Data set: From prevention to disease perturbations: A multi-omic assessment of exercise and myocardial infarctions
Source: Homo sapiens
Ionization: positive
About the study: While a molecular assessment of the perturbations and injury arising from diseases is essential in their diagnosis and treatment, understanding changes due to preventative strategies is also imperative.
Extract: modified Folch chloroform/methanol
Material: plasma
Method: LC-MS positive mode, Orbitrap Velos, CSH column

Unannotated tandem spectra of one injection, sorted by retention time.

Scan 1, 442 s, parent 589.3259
531.3192 999
571.5147 365
553.3499 108
397.1245 96
572.5004 69
570.7484 58
411.2222 34
557.7149 33
134.1291 30
516.6658 29
543.4703 27
311.1254 25
436.9291 24
258.2939 21
293.0864 21

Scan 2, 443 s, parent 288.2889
106.0719 999
288.2926 797
70.0415 64
67.9950 29

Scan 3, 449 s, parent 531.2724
411.1483 999
307.0782 738
235.1333 708
397.1407 545
119.0620 511
133.0339 437
243.0939 329
279.0912 164
261.0943 127
237.1394 111
247.1453 61
513.3373 52
199.1044 51
277.0759 46
151.0432 46
217.1038 43
157.0571 43
245.1591 40

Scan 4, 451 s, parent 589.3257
119.0853 999
133.0645 132
263.1276 127
368.1674 57
424.6572 56
478.3138 53
327.0323 52
319.2357 52
216.0088 50
380.9998 49
549.1696 48
545.4955 48
140.0289 45
565.3538 44
129.8299 43
299.9163 41
244.1523 40
174.9408 39

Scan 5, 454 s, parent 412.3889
352.3070 999
394.4620 292
272.1293 234
271.1144 195
393.4060 193
354.3298 163
395.2924 162
353.3788 97
228.1060 80
370.3679 72
377.2381 71
305.0916 60
133.0726 59
333.0801 55
342.3742 54
356.2347 50
376.1201 47
194.2290 44

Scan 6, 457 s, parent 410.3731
352.2841 999
393.2573 183
392.2589 108
391.2228 23

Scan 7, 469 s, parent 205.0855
149.1344 999
163.9662 950
105.9638 874
155.1775 852
103.8850 848
114.9929 824
100.9088 818
129.8551 792

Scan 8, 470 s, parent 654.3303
184.0729 999
463.2188 425
635.3985 174
375.1822 166
371.9892 150
373.1673 131
525.6733 111
524.2735 105
651.4074 96
104.1067 95
540.6331 94
464.8182 93
441.2498 85
548.0225 83
413.0255 77
406.1121 76
637.2665 73
293.2037 70

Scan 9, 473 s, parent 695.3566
637.5085 999
639.4702 706
184.0825 382
678.5002 247
677.5969 213
659.3053 139
625.4422 111
664.7827 100
676.8253 83
658.4096 83
619.5083 74
556.6240 73
635.3596 66
308.3383 64
657.5302 62
610.3710 62
605.6556 59
267.2957 57

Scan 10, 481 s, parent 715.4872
657.5217 999
655.4423 499
697.5161 455
679.2957 419
658.3953 406
698.6302 334
656.3201 211
595.3826 208
680.2599 154
617.3680 153
683.4016 117
659.1174 111
630.3383 108
639.2343 107
611.9646 99
435.1860 91
575.3851 89
506.5668 73

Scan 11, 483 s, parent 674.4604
672.3804 999
671.3762 693
323.1852 617
267.1229 536
184.0731 364
415.1759 261
471.2380 170
527.2968 155
393.1603 90
491.3716 78
287.0037 60
447.2859 58
165.0245 55
240.1705 54

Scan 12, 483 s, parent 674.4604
545.2570 999
601.2762 955
657.2982 717
639.4258 287
583.3722 194
527.3833 133
600.0789 73
489.2591 60
602.0478 43
671.4026 43
655.8394 42
615.4356 22

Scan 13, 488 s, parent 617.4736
617.4806 999
337.2483 212
339.2527 180
532.3151 56
599.4702 21
282.1210 9
338.1820 9
335.2835 6
336.2933 5

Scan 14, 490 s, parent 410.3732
352.2406 999
393.3304 350
391.4412 284
392.3518 260
352.8804 98
325.1746 82
254.2204 76
340.3132 56
350.4107 48
281.3474 44
283.1661 39
351.2066 39
210.1875 38
382.1142 38
374.2647 33
282.1741 26
322.1523 26
373.4073 26

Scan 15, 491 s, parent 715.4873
655.4747 999
657.3844 665
697.4772 648
698.5784 473
639.2369 326
612.2192 250
656.5977 232
533.3200 215
658.3869 208
617.5051 199
677.4042 158
679.4984 128
630.4155 127
495.2154 124
284.3506 97
532.2714 96
696.5415 95
633.4182 93

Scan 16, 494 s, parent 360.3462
298.3170 999
342.3877 133
343.2957 59
298.9793 31

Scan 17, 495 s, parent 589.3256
571.4374 999
531.2475 657
530.3157 543
504.3678 255
570.4954 180
572.5508 161
553.3390 152
309.1762 126
529.2939 110
528.2538 109
339.1852 91
554.3503 74
491.4173 64
543.4332 61
337.2861 56
507.2488 48
370.0258 40
445.3907 40

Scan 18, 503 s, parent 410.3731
392.3646 999
352.3577 699
393.3127 563
391.3934 543
374.2971 313
350.2842 230
228.2628 186
298.3526 158
372.2957 117
293.2616 94
279.3093 91
282.3156 86
325.0973 86
364.3679 78
373.4179 76
351.2614 75
196.1616 74
257.1472 73

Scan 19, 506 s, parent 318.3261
316.6317 999
299.3506 373

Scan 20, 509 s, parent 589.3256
571.3909 999
570.4177 304
531.2479 289
530.4767 267
553.4080 178
309.2303 144
572.3463 141
529.1508 131
557.1803 97
447.3016 88
581.3959 69
319.1432 67
489.3099 60
504.2632 58
417.2658 56
579.9216 54
270.0846 52
503.4109 48

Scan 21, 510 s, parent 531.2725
411.1936 999
307.0929 763
235.1336 753
397.1707 532
119.0673 476
132.9976 437
243.0597 386
279.0900 153
513.4442 150
261.0605 134
471.2539 112
237.1397 90
495.5012 75
514.4303 71
217.1344 65
247.1238 58
199.1498 57
277.0929 46

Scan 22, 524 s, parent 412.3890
371.2208 999
133.0645 414
160.0926 398
348.2261 380
199.2341 372
193.9251 339
211.0035 298

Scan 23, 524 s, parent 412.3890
371.2320 999
394.3848 347
354.3577 334
395.3413 206
352.3716 132
393.3707 112
270.1636 84
353.3468 83
133.0364 78
239.0706 67
227.0862 58
355.1842 52
114.1199 48
376.3398 38
186.0825 37
254.2807 37
404.3625 36
273.1144 33

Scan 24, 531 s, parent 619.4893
339.1951 999
337.3000 33
339.8812 30

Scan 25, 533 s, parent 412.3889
371.3257 999
394.3680 124
301.1696 41
200.1661 39
271.3095 38
133.1392 37
353.2017 36
142.0329 33
395.2926 31
317.8800 29
288.2518 29
269.2631 28
404.1239 26
136.1526 24
376.2379 23
261.1476 23
300.2053 22
381.2794 22

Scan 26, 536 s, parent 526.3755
507.3982 999
184.1892 298
508.1960 231
185.1191 79

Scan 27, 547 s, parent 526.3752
507.4211 999
508.3853 518
184.0744 315
185.0432 95
506.5438 33
186.0383 29
465.2673 24

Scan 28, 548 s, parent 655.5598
375.1832 999
230.0682 804
216.0525 597
232.0839 502
372.2393 282
231.0736 273
373.1645 247
373.2433 200
245.0914 180
162.0056 176
218.0686 159
159.9903 141
228.0527 130
233.0874 121
217.0559 117
304.2831 106
244.0462 105
214.0368 99

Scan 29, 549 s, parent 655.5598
375.1828 999
372.2308 944
373.2081 823
232.1418 374
229.9981 228
637.4971 148
579.4359 122
216.0074 120
597.4661 115
233.1010 92
374.1808 89
218.1377 81
231.1838 80
160.0052 75
599.3843 66
638.4282 63
244.0917 51
521.3036 47

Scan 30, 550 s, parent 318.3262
316.6794 999
106.1121 749
299.3287 337
107.1032 246
88.1099 195
134.0647 59
89.1254 58

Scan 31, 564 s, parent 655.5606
375.1407 999
637.4062 377
638.4254 236
597.5270 208
373.1152 171
304.2879 134
565.5285 130
374.1435 103
599.2808 91
579.3154 87
521.3956 86
270.1840 73
595.2334 68
377.1483 59
505.4500 46
623.3980 42
636.6169 41
619.4507 40

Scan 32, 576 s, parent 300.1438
300.1443 999
282.2792 12
272.2946 11

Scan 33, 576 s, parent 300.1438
282.2612 999
272.2891 392
283.3132 183
281.3106 102
212.2090 52
112.8546 51
254.1823 48
240.1783 37
257.2540 34
90.1279 28
268.8375 28
213.2380 26
254.9878 24
175.1239 24
211.2087 24
95.1049 23
256.2952 21

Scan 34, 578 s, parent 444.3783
185.0762 999
426.3446 177
427.2581 158
325.3007 150
257.2187 139
262.2216 119
324.1841 97
384.9638 97
193.1107 73
288.1866 65
283.3269 62
386.1358 59
293.1531 57
135.1407 57
399.3985 52
435.2337 50
383.3563 46
271.1613 40

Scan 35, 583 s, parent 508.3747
508.3797 999
240.0682 465
180.9587 260
490.3690 156
184.0202 112
104.0502 84
124.9586 59
489.3882 56
449.2648 50
448.3618 29
350.3723 25
491.4083 24
450.2971 20
282.2598 15
354.2912 14
254.2455 13
473.2406 13
307.2856 12

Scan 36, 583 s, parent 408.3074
267.1755 999
266.1724 751
408.3018 454
249.1649 395
248.1620 390
270.2784 372
250.1790 262
390.3002 121
268.1781 107
186.0586 104
271.2809 104
244.2604 75
348.2314 66
389.3363 65
95.0853 58
164.1055 53
98.8655 48
186.9510 46

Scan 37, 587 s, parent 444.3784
185.1142 999
324.3376 164
325.3582 144
426.3022 143
262.0782 86
157.1804 64
427.3423 52
425.3971 51
270.2756 50
416.3681 47
358.6667 41
383.7085 38
386.0933 35
408.2819 32
317.2996 27
299.3511 25
285.2710 25
201.1613 24

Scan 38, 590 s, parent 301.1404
301.1417 999
245.0774 12

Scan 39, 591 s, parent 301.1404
282.3125 999
283.3055 691
272.2345 415
240.2650 340
245.1168 171
241.0582 122
161.0112 94
217.2336 91
223.2730 85
173.0671 72
187.1119 70
129.1471 63
259.1502 61
227.0547 60
265.1195 57
219.2328 55
243.0117 51
199.2153 51

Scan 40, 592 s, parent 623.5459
212.1644 999
567.4085 219
605.4480 198
279.1228 160
280.1254 150
336.3257 148
319.2991 130
230.1749 121
194.1534 72
301.2874 57
325.2111 29
604.4439 25
104.1065 23
481.3301 23

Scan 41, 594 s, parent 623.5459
230.0959 999
336.2649 842
565.4113 560
212.0946 474
194.0686 91
564.5089 62
567.4251 59
605.4426 53
166.0833 40
319.2585 37

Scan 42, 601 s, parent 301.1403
283.2225 999
240.2766 663
282.2853 548
272.2602 546
273.3033 373
245.2360 183
268.9428 156
227.1505 119
264.2279 106
191.1565 93
265.2892 81
141.1543 74
215.1850 62
133.1676 61
165.1508 60
243.1538 58
168.0019 55
205.1871 54

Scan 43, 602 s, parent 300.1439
283.0487 999
282.2584 752
281.2252 233
240.0744 182
242.1293 172
183.1390 160
125.1008 145
140.1810 136
264.1984 133
199.1032 111
168.0661 98
244.1769 96
251.9890 95
268.2037 93
256.2116 90
201.1691 90
258.2157 87
258.8691 73

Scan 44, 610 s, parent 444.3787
185.1365 999
270.3068 154
157.1820 141
271.3246 118
427.2925 43
342.1696 39
401.4767 29
402.3479 29
426.2974 29
311.3770 26
317.3366 26
127.0446 23
386.4392 22
383.9237 22

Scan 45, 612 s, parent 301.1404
283.0792 999
282.2811 760
245.1310 434
188.0365 204
199.1442 185
273.2752 178
170.9279 178
259.2373 168
189.0412 163
284.2564 149
227.1233 134
255.2152 127
260.1271 125
203.0620 121
254.2049 103
264.2920 98
265.0009 81
268.8222 79

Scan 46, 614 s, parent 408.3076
408.3054 999
242.2480 214
349.3089 197
250.1774 163
128.9529 149
95.0861 101
389.3399 97
140.8705 79
146.1172 74
224.9935 72
343.8836 69
246.7831 68
336.7699 63
311.7574 62
98.9919 61
100.9971 56
163.8302 54

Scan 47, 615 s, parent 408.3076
390.3763 999
221.1437 862
362.3293 817
250.1635 772
391.2660 629
366.3078 532
389.4816 463
266.0534 438
348.0639 415
296.1208 376
294.1721 329
249.1278 324
350.2666 247
295.1504 228
242.2173 220
323.0453 195
277.1176 158
334.3218 155

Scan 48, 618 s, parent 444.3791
185.1535 999
157.1221 36

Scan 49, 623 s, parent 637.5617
226.1800 999
336.3253 150
319.2987 147
244.1906 118
133.0857 116
619.4004 65
208.1697 65
581.2416 62
301.2870 48
177.1118 41
310.2800 40
341.2045 39
356.2194 32
184.0732 31
309.2785 25
227.1633 21
102.0672 21

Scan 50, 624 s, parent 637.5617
244.1541 999
336.3105 862
226.1291 472
579.3751 384
208.1104 85
319.2349 47
180.1492 40
629.0205 23

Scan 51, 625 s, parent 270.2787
252.2587 999
228.0307 791
253.2454 475
226.0923 258
102.1113 237
88.0715 200
81.0839 199
158.1984 177
233.2091 157
153.1978 112
251.1436 96
195.9907 89
168.1564 86
224.2109 78
242.1477 77
193.2071 77
235.1797 73
205.1045 68

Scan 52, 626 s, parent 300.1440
282.1273 999
283.2103 140
271.3062 128
272.2377 95
240.0887 75
264.1380 58
254.1986 55
116.0144 38
242.2969 36
159.1412 36
212.1220 29
255.2943 26
264.8965 23
199.0002 21
258.0770 21

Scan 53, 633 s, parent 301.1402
282.3013 999
283.2408 950
268.3033 366
272.3139 238
245.1337 224
269.1126 200
241.0508 180
284.2567 175
213.1096 113
240.2047 105
203.0985 91
189.1676 88
255.1894 82
231.1186 77
147.1077 76
257.1195 67
254.2988 67
193.2220 65

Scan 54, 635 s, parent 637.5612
244.1536 999
336.3004 844
579.4998 579
226.1438 520
578.8557 91
208.1263 78
319.3612 42
628.9329 41
581.3550 36
619.4313 34
180.1715 30
577.2813 24

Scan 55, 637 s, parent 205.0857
205.0859 999
133.0854 110
141.1594 95

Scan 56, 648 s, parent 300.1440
282.2708 999
283.1943 889
268.3257 808
240.1330 626
255.1582 476
272.2605 373
187.1713 333
259.1923 274
169.1500 193
264.2851 192
199.1707 137
281.2817 104
128.9419 102
263.2650 100
235.0258 94
182.8386 94
241.1725 93
140.1285 83

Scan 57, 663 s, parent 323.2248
305.1820 999
306.2320 367
304.2375 215
291.1915 154
263.1252 144
277.2869 126
241.2908 126
267.0599 91
193.0587 90
197.1850 88
123.1006 87
86.1224 85
95.0994 75
287.2807 72
220.7853 71
293.1672 71
281.8712 68
227.2381 62

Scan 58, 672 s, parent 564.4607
270.2332 999
546.4359 488
321.1781 234
547.4175 88
288.2531 49
545.4491 43
271.1906 24
506.3916 21

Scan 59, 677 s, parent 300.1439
282.2347 999
283.2949 869
240.0587 333
168.1457 171
215.1778 134
254.3031 109
268.3160 92
271.1892 89
256.2099 88
165.0084 85
258.2780 76
228.0632 76
224.1662 73
151.0661 62
270.1288 59
233.1927 57
280.8602 54
252.2166 53

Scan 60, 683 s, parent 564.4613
270.2680 999
546.4833 399
321.1824 220
547.4143 68
545.6631 23

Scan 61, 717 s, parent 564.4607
270.2955 999
546.4391 404
321.2011 243
382.2368 30
271.0753 27

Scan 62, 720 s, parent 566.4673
566.4688 999
271.2826 621
270.2795 611
322.2099 194
547.4568 147
321.2066 147
564.4618 107
272.2860 69
548.4602 38
323.2125 28
221.1176 20

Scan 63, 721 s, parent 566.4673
547.5740 999
322.3883 370
546.8240 151
548.4952 124
289.7141 30
288.7011 28
323.3830 24

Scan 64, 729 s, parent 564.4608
270.2848 999
546.4596 441
321.2090 215
547.4543 20

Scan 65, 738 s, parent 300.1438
283.2166 999
282.3063 740
240.1171 300
217.2058 182
135.0583 180
254.1728 161
258.1460 156
189.2035 141
199.2145 116
263.9941 107
281.3523 74
263.2062 73
215.2244 71
200.0691 61
292.1275 60
288.0520 60
166.1807 55
203.2516 52

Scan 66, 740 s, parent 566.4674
566.4691 999
270.2787 549
271.2821 482
481.3753 222
322.2088 208
321.2055 158
547.4547 151
383.2614 65
272.2857 36
382.2583 34

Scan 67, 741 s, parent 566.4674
270.2491 999
271.2531 871
481.3527 844
547.4371 600
322.1410 272
548.4350 252
321.1526 226
383.2277 87
510.4541 78
549.4390 73
509.3677 68
272.2328 63
382.2627 50
456.4630 43
336.2989 35
266.1369 35
323.2137 34
546.6945 28

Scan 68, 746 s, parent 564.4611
564.4644 999
546.4626 396
321.2362 266
382.2918 40
508.3984 31
265.2466 20
547.3215 19
288.3517 10

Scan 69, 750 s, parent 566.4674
566.4689 999
271.2827 509
270.2796 494
322.2100 205
321.2066 153
547.4568 143
272.2860 49
383.2628 42
548.4597 36
323.2126 28
564.4458 21
382.2595 21

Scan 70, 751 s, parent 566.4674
547.5029 999
322.3033 425
321.3460 340
548.4523 139
383.3393 71
382.3807 42
481.4308 40
323.2591 39

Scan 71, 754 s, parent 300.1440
272.2725 999
282.3499 772
283.2772 719
240.2215 572
281.2629 421
199.1025 277
240.9232 185
214.8922 170
191.1683 151
271.2357 121
153.1049 102
246.3105 101
147.0134 101
242.1164 101
255.0630 81
157.1945 75
225.0317 73
205.0292 53

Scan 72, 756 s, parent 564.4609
270.2936 999
546.4703 442
321.1800 295
382.2879 41
547.5635 20

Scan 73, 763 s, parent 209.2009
149.0326 999
191.0127 864
167.0531 501
139.1233 90
182.1452 73

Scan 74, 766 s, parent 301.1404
301.1426 999
283.1658 384
245.0542 353
272.2959 234
255.3000 199
219.1820 173
243.1489 167
265.0190 154
282.1976 146
244.1296 144
171.0887 137
242.1223 130
240.2192 126
199.1461 125
259.1143 112
269.1360 88
188.9031 72
252.7993 60
